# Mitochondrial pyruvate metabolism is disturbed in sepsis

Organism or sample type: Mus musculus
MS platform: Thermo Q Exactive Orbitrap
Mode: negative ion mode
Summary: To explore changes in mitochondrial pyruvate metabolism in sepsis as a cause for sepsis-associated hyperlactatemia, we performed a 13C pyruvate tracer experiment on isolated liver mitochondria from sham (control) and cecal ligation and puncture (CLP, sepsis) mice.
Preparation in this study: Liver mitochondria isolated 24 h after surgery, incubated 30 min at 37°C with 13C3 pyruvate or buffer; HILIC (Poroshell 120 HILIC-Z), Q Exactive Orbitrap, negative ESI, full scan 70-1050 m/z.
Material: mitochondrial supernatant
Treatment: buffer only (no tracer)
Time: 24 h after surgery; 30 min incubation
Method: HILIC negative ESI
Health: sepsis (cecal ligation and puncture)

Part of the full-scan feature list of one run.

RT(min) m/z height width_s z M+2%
26.45 387.248 3.7e5 17 - -
26.45 419.103 3.0e5 33 - -
26.46 325.248 5.9e5 41 - -
26.46 309.253 4.3e5 14 - -
26.46 307.173 3.7e5 12 - -
26.46 277.191 2.9e5 6 - -
26.47 239.128 3.4e6 13 - -
26.47 236.165 8.8e5 41 - -
26.47 254.212 6.1e5 17 - -
26.47 347.208 4.7e5 17 - -
26.47 412.269 4.5e5 43 - -
26.47 403.235 3.6e5 9 - -
26.47 131.071 3.3e5 19 - -
26.48 311.232 1.6e6 30 - -
26.48 341.214 1.3e6 57 - -
26.48 373.232 4.6e5 57 - -
26.48 365.279 3.8e5 28 - -
26.48 343.258 6.3e6 26 1 -
26.48 428.283 1.0e6 18 - -
26.48 99.006 8.8e5 36 - -
26.48 313.248 7.2e5 24 - -
26.48 407.254 5.5e5 21 - -
26.48 344.233 4.3e5 4 - -
26.48 124.040 4.1e5 143 - -
26.48 538.385 3.9e5 11 - -
26.48 284.241 3.8e5 15 - -
26.48 594.412 3.6e5 7 - -
26.48 134.025 3.1e5 5 - -
26.49 259.180 5.6e5 15 - -
26.49 298.220 3.2e5 23 - -
26.49 346.200 3.1e5 7 - -
26.50 371.253 7.1e6 17 1 -
26.50 299.232 1.9e6 20 - -
26.50 368.152 1.2e6 35 - -
26.50 195.139 8.2e5 14 - -
26.50 240.196 6.0e5 21 - -
26.50 399.248 4.5e5 88 - -
26.50 307.201 3.6e5 34 - -
26.50 258.206 3.1e5 13 - -
26.51 113.926 2.1e6 204 - -
26.51 306.169 1.9e6 18 - -
26.51 413.337 1.5e6 13 1 -
26.51 117.919 1.2e6 218 - -
26.51 370.222 1.1e6 29 - -
26.51 238.180 9.1e5 34 - -
26.51 314.232 8.1e5 48 - -
26.51 453.369 7.3e5 15 - -
26.51 388.316 7.1e5 9 - -
26.51 321.253 6.0e5 20 - -
26.51 496.338 5.9e5 10 - -
26.51 305.162 4.5e5 13 - -
26.51 435.285 4.3e5 21 - -
26.51 449.264 3.8e5 22 - -
26.51 309.181 3.8e5 17 - -
26.51 409.342 3.3e5 15 - -
26.51 401.337 3.3e5 10 - -
26.52 116.928 9.2e6 136 - -
26.52 340.211 6.1e6 70 - -
26.52 116.921 4.6e6 269 - -
26.52 318.182 4.1e6 22 - -
26.52 132.923 3.9e6 213 - -
26.52 99.926 3.4e6 295 - -
26.52 113.022 2.8e6 49 - -
26.52 509.359 2.7e6 17 1 -
26.52 113.024 1.9e6 480 - -
26.52 216.160 1.5e6 13 - -
26.52 320.179 1.5e6 16 - -
26.52 329.206 1.1e6 15 - -
26.52 253.167 8.4e5 15 - -
26.52 132.942 7.2e5 149 - -
26.52 391.258 5.1e5 14 - -
26.52 396.310 4.9e5 10 - -
26.52 240.131 4.7e5 12 - -
26.52 133.923 4.4e5 181 - -
26.52 251.152 4.3e5 22 - -
26.52 279.178 4.2e5 17 - -
26.52 499.374 4.1e5 10 - -
26.52 377.243 4.0e5 29 - -
26.52 293.222 3.7e5 22 - -
26.52 86.061 3.5e5 13 - -
26.52 353.315 3.5e5 34 - -
26.53 269.186 6.3e6 15 1 -
26.53 427.280 4.2e6 17 - -
26.53 234.149 8.0e5 30 - -
26.53 366.227 7.7e5 121 - -
26.53 334.200 5.0e5 49 - -
26.53 204.970 3.2e5 5 - -
26.53 384.310 3.1e5 3 - -
26.53 300.236 3.1e5 10 - -
26.54 199.145 7.8e6 15 1 -
26.54 439.353 1.0e6 42 - -
26.54 238.217 6.4e5 12 - -
26.54 414.368 5.1e5 17 - -
26.54 455.275 3.9e5 17 - -
26.54 367.222 3.9e5 62 - -
26.54 312.236 3.5e5 13 - -
26.56 181.009 1.6e6 22 - -
26.56 379.331 8.2e5 9 - -
26.56 251.050 8.1e5 14 - -
26.56 319.186 7.7e5 18 - -
